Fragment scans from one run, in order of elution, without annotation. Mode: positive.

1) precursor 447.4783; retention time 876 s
195.0787/14
303.0820/10
306.9594/12
361.1404/100
389.1760/18
401.8977/11
403.3116/57
408.3102/9
428.3979/11
429.2386/29
429.9730/11
430.2831/21
430.9500/8
431.1874/9

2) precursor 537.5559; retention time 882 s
197.1270/12
213.0982/7
215.0969/1
255.1407/100
256.1268/10
257.1929/2
399.0530/2
426.2093/1
433.3628/2
481.3657/1
491.2711/1
491.9457/2
492.0859/1

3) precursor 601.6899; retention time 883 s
289.0720/100
321.1935/39
355.2871/33
431.1887/22
477.3050/31
483.3278/22
515.3856/23
541.3507/40
557.4794/27
564.4498/26
565.3367/26
582.4573/21
585.3645/36
599.3588/21

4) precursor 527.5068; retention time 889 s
237.0300/6
247.1793/7
255.1261/17
256.1721/6
273.1867/6
327.1692/19
414.3046/7
483.2637/10
491.2756/13
491.4742/9
508.4563/14
509.1823/11
510.4309/8
525.4052/100

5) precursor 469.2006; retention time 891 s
185.1001/12
247.1945/5
283.1952/5
328.1519/5
339.3394/6
355.0534/14
377.2919/6
389.1790/8
407.2435/5
449.2766/6
450.3633/5
451.2602/13
452.4555/7
467.3263/100

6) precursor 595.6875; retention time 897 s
255.1546/25
256.0742/4
271.1433/16
272.1295/3
273.0890/2
313.1917/100
314.1581/20
315.1584/2
538.2454/1

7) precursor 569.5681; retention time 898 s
213.1197/2
255.1515/30
256.2149/4
271.1280/18
272.1006/2
277.0176/2
311.1967/2
313.1873/100
314.2237/10
317.3264/2
371.2301/4
407.1157/2
551.3611/4
553.2053/2

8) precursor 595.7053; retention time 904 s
213.0184/2
214.1294/1
255.1273/27
256.1615/4
271.1743/12
313.1711/100
314.1824/19
315.1932/2
537.3718/2

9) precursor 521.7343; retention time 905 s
179.0165/6
239.0931/42
240.0874/4
263.1899/4
305.9633/3
311.1121/4
380.2717/3
421.2249/4
461.3512/100
462.3105/20
463.3791/3
477.3192/5
505.4856/5
512.2318/5

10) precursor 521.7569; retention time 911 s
194.9911/7
239.0996/61
241.1423/8
277.2225/8
368.1774/7
377.1111/7
378.7718/9
411.2938/9
421.3290/8
461.3160/100
462.2819/39
463.3061/19
503.1967/13
504.1346/10

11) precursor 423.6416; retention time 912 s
135.1468/21
194.9190/19
195.1332/54
213.1095/27
228.2332/22
239.0762/28
267.0943/19
284.1599/32
313.3343/16
371.1467/18
377.1661/100
378.3658/27
379.2921/22
407.3016/19

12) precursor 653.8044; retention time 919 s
271.1226/8
313.1639/25
314.1631/8
329.1561/18
330.1810/3
371.2156/100
372.2168/20
373.2455/2
617.3920/2

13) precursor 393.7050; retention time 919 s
195.1615/4
199.0777/8
211.1165/10
251.1097/5
265.1863/5
267.1979/27
268.1540/100
269.1360/39
270.1644/5
283.2726/5
291.1974/6
309.2250/5
335.2379/15
375.3263/4

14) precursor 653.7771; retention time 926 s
271.1221/7
272.1318/2
313.1694/29
314.1277/5
329.1771/18
330.2471/4
331.0785/1
371.2074/100
372.2315/18
373.2581/2

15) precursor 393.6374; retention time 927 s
199.1239/8
211.1765/8
213.1631/7
225.1132/6
251.1648/6
265.2062/6
267.1738/19
268.1677/100
269.1669/36
270.1992/6
309.1755/6
335.2430/10
375.2367/7
377.2307/6

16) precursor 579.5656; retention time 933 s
237.1896/6
255.1994/7
297.1452/66
298.1728/12
333.1994/15
375.1928/14
461.3701/15
467.3153/11
519.3657/100
520.3624/41
521.2249/7
521.4995/8
533.2429/6
577.3228/9

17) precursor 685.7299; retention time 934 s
329.2095/8
371.2393/24
372.2059/9
387.2178/15
388.2461/5
429.2711/100
430.2594/24
431.2163/4
515.4688/2
611.3379/5
647.2883/2
649.3561/2
681.4761/2
683.3991/10

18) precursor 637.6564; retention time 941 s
253.1095/2
295.2042/8
297.1171/11
298.1696/4
313.1676/6
355.2006/60
356.1911/10
519.4056/10
519.7095/5
520.3418/4
577.4022/100
578.3527/39
578.4490/6
579.4114/8

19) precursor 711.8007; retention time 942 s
213.1550/1
313.2323/1
329.1727/8
371.2386/22
372.2443/8
387.2170/12
388.2593/4
389.2993/2
429.2588/100
430.2648/17
431.2516/3
653.4998/1
709.5573/1

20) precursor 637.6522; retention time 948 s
237.1418/3
255.1111/4
295.2261/11
297.1325/14
313.2405/3
355.1842/61
356.1749/10
519.3737/20
520.4422/7
535.3452/4
577.4184/100
578.4323/40
579.3562/11
595.2866/3

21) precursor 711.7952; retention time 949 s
313.2908/2
329.2018/9
330.2161/2
371.2014/31
372.2196/5
387.1996/17
388.1876/4
389.1927/1
429.2836/100
430.2585/21
431.2699/4
705.9593/1
709.4651/2
710.1014/2

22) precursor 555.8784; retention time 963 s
237.0965/2
273.1630/3
323.3404/1
327.1526/1
371.2291/2
419.2434/1
461.3546/17
462.3596/5
519.3705/100
520.3625/33
521.3348/5
521.5548/2
540.4029/4
554.3463/2

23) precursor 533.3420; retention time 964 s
195.0886/3
253.1620/41
254.1303/5
320.1930/4
349.1965/3
365.2484/5
431.3022/3
467.1060/3
486.9482/3
489.2001/4
514.3990/4
515.3123/4
516.3748/4
531.3461/100

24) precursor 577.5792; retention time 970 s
211.0648/1
237.1366/9
253.1131/15
254.0376/3
255.1340/2
295.1593/64
296.1788/7
297.0370/2
324.3102/1
403.2126/1
415.2719/1
535.3450/100
536.3498/23
537.3618/7

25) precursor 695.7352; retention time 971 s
295.1506/9
311.1076/4
353.2264/13
355.1982/15
356.1959/6
413.2359/69
414.2358/11
577.3971/14
578.4243/7
635.4354/100
636.4136/48
637.3891/15
677.4619/5
693.5296/13

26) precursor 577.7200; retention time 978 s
237.1221/13
253.1171/14
254.0682/3
295.1534/57
296.1681/6
419.3264/3
519.4050/5
535.3600/100
536.3534/39
537.3433/5
558.4712/4
560.4139/4
561.3960/4
575.3004/17

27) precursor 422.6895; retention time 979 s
134.1169/68
135.1486/6
148.1397/17
162.1418/5
195.1325/7
252.1140/6
260.2254/7
274.2314/6
296.2746/20
322.2081/8
336.2436/100
337.2706/52
338.2698/14
350.2315/10

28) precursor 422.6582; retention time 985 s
134.1470/44
135.1269/6
148.1170/15
190.1666/2
195.2305/2
296.2209/12
297.2149/2
322.1799/9
323.2228/5
336.2565/100
337.2538/42
338.3024/8
350.2791/9
351.3323/5

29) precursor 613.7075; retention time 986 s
237.1440/1
295.1682/4
331.1669/5
333.1714/3
461.3562/2
485.3029/1
519.3899/16
520.4105/6
577.3710/100
578.3632/31
579.3986/6
594.3398/1

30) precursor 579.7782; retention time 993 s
297.0791/49
305.2567/13
325.2744/15
327.2029/74
331.1365/15
332.2103/13
333.2842/14
521.4337/100
522.3057/15
561.2808/18
563.3521/24
574.0558/13
575.4153/44
577.4045/64

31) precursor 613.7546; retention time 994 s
237.1236/1
295.2243/5
331.1603/4
332.1403/2
333.1122/2
357.1330/3
415.2432/1
461.3298/1
519.4219/23
520.4329/7
521.3965/2
577.4072/100
578.3970/34
579.3574/6

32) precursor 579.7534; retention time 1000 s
185.0956/25
297.1659/64
300.3697/28
327.1931/100
353.1380/24
375.1396/82
438.1470/32
447.2722/24
502.3267/28
533.2430/28
536.2357/46
562.2499/29
575.2442/35
577.3455/38

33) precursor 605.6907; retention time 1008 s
227.1605/22
323.3068/43
433.3634/15
437.1431/28
481.3348/12
491.3799/42
551.3993/13
559.2417/28
565.4533/23
585.2685/21
586.6659/15
589.2737/22
600.3623/12
603.3682/100

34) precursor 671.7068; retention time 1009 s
295.1346/2
353.1970/5
389.1712/3
391.2383/2
519.4085/2
535.4028/1
577.4169/20
578.4011/6
579.5011/2
635.4293/100
636.4478/26
637.4217/9
640.8969/1
669.3629/2

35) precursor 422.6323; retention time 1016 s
133.1360/3
134.1349/8
148.1162/15
162.1956/3
195.1078/11
296.2529/5
322.2899/12
336.2567/100
337.2643/42
338.3337/5
350.3053/5
351.2791/12
364.3061/3
377.2248/4

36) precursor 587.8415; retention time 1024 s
295.2686/100
333.2285/36
335.1440/27
341.1228/61
342.1150/22
393.1746/58
529.4244/26
530.3081/61
531.3365/26
541.3756/26
543.3382/22
566.8591/20
569.3627/51
571.3507/21

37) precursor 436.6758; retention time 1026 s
134.1245/25
148.1467/17
195.1642/12
296.2072/8
322.2333/7
336.2441/45
337.2762/27
338.3682/5
350.2784/100
351.2579/39
364.2727/6
365.2291/5
391.2756/6
418.3370/13

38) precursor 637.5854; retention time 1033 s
297.1684/17
313.2697/21
339.2860/85
340.2654/16
355.2381/86
367.1666/21
411.3360/15
431.3030/14
463.2739/47
464.2808/43
465.2491/13
505.2795/18
620.5044/13
635.4257/100

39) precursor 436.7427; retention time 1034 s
134.1310/21
148.1210/19
195.1210/12
310.2574/9
322.2002/7
336.2548/83
337.2578/30
350.3104/100
351.2962/42
352.3292/5
364.2860/9
365.2168/8
419.3689/7
421.1427/7

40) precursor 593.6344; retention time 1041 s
243.1741/57
315.0844/58
365.2259/52
367.2913/85
387.2697/92
437.2467/81
477.3536/56
509.2537/100
526.6909/75
547.4318/53
548.1628/63
575.4147/52
576.3517/57
577.2534/86

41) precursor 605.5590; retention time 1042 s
265.2072/37
339.1469/31
367.2651/26
415.8969/22
433.2342/28
477.3395/24
558.1042/26
559.3134/43
561.2972/25
586.4987/67
587.4694/39
588.2877/27
589.5285/23
603.2757/100

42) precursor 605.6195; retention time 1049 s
311.0372/40
437.2855/67
454.8418/39
537.6940/42
538.5666/45
557.2209/57
585.4481/43
586.4249/100
586.9188/57
587.3309/66
587.5276/47
588.3041/77
591.2325/40
603.3734/61

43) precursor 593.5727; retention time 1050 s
337.1661/20
387.1778/20
437.1443/32
474.2614/21
510.2344/21
530.2587/77
531.2742/100
532.2561/43
546.2800/23
549.4821/21
571.5334/28
572.0787/23
574.5339/28
575.4014/43

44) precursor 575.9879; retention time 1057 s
211.0931/14
263.1765/16
265.2067/13
320.2851/21
326.2691/14
461.1853/16
531.2534/100
533.2413/44
534.2042/36
535.3038/13
553.2996/13
554.5593/13
557.4460/17
570.6399/13

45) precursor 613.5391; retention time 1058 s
333.2439/100
334.1806/22
357.0060/4
357.9759/5
426.2983/4
527.5286/5
552.7035/12
553.5946/5
567.3189/7
577.4419/5
592.6116/4
593.7751/5
596.4071/4
602.6909/4

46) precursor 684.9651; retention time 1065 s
282.3287/3
355.0348/9
356.0509/4
358.9364/3
429.0478/54
430.0628/13
431.0206/9
630.5964/3
648.6902/8
649.5776/4
665.6191/3
666.6408/100
667.5858/50
668.5684/12

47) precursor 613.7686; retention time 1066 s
333.2585/100
355.9149/21
357.0247/21
490.3912/15
551.3630/16
572.5472/15
578.8347/22
592.0527/18
595.6635/20
596.2816/16
597.4048/26
598.4456/18
603.5784/24
604.9795/24

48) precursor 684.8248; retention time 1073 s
282.3295/6
354.9918/5
356.0934/2
426.4533/2
429.0285/24
429.9953/6
431.0044/3
618.6245/2
648.5646/6
649.6210/7
666.6539/100
667.6014/54
668.5646/6
682.5863/1

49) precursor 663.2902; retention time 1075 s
336.1326/16
337.1665/8
381.0891/9
495.2186/19
523.4081/20
549.1935/23
551.2772/67
552.3047/20
607.2908/100
608.2966/37
621.7689/9
640.3669/9
643.7256/17
644.5409/12

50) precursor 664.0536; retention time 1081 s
495.1917/14
523.4276/11
550.2556/22
551.2993/52
552.3364/23
607.3082/100
608.3194/46
609.2108/9
617.3354/9
618.5677/9
619.5053/8
644.7213/9
645.7105/12
662.3317/45

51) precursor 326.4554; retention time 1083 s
123.1315/56
199.9592/42
210.9280/31
241.2571/62
244.8103/66
251.9905/30
282.8227/35
295.0530/30
298.2416/61
303.6821/100
308.1529/49
312.0958/40
313.1420/53
322.0531/45

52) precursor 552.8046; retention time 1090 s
361.8890/100
362.8819/18
455.1946/9
473.6706/14
490.9875/14
491.5651/15
492.0468/11
493.0272/14
493.3392/15
493.7804/12
494.1323/12
495.2510/12
523.0756/12
523.4962/13

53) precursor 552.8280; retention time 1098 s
361.9117/100
362.8747/13
471.6790/15
472.7449/12
473.8919/7
474.4162/12
490.9833/12
491.3859/11
491.7164/14
492.8327/12
493.4203/9
494.1191/9
523.0701/11
523.6257/14

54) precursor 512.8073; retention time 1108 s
455.1846/23
478.1754/21
485.4983/22
486.0843/24
490.1734/20
491.2169/28
491.6638/26
492.2177/39
492.8395/25
493.2789/35
493.5474/34
494.1072/22
494.6745/29
511.2575/100

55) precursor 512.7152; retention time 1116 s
373.2783/54
455.1042/62
471.6808/55
472.9790/55
473.3829/49
474.2212/100
486.1949/88
487.7704/52
489.7148/57
490.1902/51
493.1493/46
495.0370/91
496.4420/49
496.8865/90

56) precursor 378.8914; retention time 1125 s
240.9036/22
256.9924/21
268.9870/51
276.1109/24
278.8716/100
279.9447/35
282.8681/24
304.8978/26
320.8456/77
322.0389/38
332.8057/64
334.1141/76
336.0522/26
357.0501/22

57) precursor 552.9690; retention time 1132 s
361.8707/100
441.0096/35
455.2062/42
490.3811/32
490.9367/30
491.3270/29
492.8748/65
493.1584/36
494.2419/32
496.0739/30
513.2719/31
522.9768/36
523.9188/51
534.1331/59

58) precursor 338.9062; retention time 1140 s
219.9825/13
223.9906/11
254.1468/13
275.9023/11
276.8155/11
278.9133/64
280.9920/12
292.7821/24
293.8027/100
294.7922/41
316.3042/11
316.9274/12
319.2883/16
321.1060/19

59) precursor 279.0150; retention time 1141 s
149.0395/84
163.0364/41
180.0102/43
204.9093/56
206.9905/56
218.9714/46
220.0265/100
232.9295/37
236.8307/47
238.9359/70
248.9279/46
257.9000/78
267.9281/39
275.1480/52

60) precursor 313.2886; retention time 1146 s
105.1139/23
137.1429/100
159.1157/29
164.9282/49
174.1158/25
239.0266/56
239.9593/65
240.1885/39
248.1155/39
249.9910/75
268.7721/70
293.9932/35
294.2454/50
296.8460/68

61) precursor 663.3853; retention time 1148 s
383.7092/6
550.9906/13
551.2841/58
552.3809/22
574.6790/6
598.8026/6
605.5519/18
607.2736/100
607.5604/13
608.3084/76
617.7399/5
627.8962/5
645.0869/10
660.9604/16

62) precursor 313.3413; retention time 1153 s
103.0854/9
109.1056/19
157.0222/10
163.0841/13
174.0045/7
195.0219/21
197.1151/11
257.2260/100
268.8043/20
284.7717/17
286.2719/13
292.6781/10
296.7092/23
308.8661/8

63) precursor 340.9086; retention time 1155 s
117.1454/8
167.0825/35
169.1148/12
199.1463/14
266.8650/7
283.0779/24
285.2008/100
304.2094/21
311.2406/26
313.9290/13
317.8654/13
322.7098/17
324.9890/6
336.9279/11

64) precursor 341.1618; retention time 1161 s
107.1094/16
109.0574/61
121.0796/8
149.0844/100
173.0531/16
213.1783/15
227.0846/18
253.8028/23
265.1418/48
278.2092/13
293.8037/11
295.8021/10
323.0553/14
324.2719/40

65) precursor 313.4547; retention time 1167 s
111.1488/18
117.1147/28
123.1423/9
137.1154/80
143.0855/14
161.9279/23
173.0217/39
239.0547/47
247.8343/18
257.1737/90
258.1697/100
283.7089/29
286.1793/85
294.2093/41

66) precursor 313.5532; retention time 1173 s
108.9660/12
123.1538/9
127.1156/26
151.1105/8
199.1141/11
235.0844/26
239.1158/28
248.8021/5
255.2989/4
257.2443/100
272.8342/39
275.2716/10
285.8338/6
297.0225/31

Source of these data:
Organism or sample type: Fungi
Instrument: amaZon X
Preparation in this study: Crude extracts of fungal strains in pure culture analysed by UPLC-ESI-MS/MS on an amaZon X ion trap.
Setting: root endosphere isolate
Material: crude extract of pure fungal culture
Method: UPLC-ESI-MS/MS, amaZon X
Project: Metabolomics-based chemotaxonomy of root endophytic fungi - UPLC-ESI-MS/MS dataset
